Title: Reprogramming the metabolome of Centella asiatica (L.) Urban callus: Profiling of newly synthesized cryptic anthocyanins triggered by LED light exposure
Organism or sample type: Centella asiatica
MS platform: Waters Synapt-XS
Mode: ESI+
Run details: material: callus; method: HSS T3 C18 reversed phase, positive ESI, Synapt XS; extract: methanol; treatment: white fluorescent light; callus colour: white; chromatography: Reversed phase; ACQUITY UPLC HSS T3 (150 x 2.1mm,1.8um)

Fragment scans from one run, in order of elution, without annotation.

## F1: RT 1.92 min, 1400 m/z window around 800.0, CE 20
m/z        int
---------------------
182.0910   0.75
182.1004   1.00

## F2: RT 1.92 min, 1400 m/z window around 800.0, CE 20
m/z        int
---------------------
182.0958   1.00

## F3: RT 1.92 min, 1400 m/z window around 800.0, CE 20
m/z        int
---------------------
182.0956   1.00

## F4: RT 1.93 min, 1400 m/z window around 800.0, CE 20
m/z        int
---------------------
182.0955   1.00
183.0946   0.20

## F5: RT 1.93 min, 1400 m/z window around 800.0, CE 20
m/z        int
---------------------
182.0965   1.00

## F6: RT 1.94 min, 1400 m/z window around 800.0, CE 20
m/z        int
---------------------
182.0757   0.18
182.0955   1.00

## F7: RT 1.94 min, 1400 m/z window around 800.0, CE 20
m/z        int
---------------------
182.0961   1.00

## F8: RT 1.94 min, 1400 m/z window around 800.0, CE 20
m/z        int
---------------------
182.0966   1.00

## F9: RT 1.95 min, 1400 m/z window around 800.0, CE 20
m/z        int
---------------------
182.0956   1.00

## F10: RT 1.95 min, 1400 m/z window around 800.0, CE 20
m/z        int
---------------------
182.0983   1.00

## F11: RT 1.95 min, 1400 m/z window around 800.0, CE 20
m/z        int
---------------------
182.0959   1.00
183.0983   0.21

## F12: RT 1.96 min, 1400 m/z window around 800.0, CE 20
m/z        int
---------------------
182.0957   1.00
183.0987   0.39
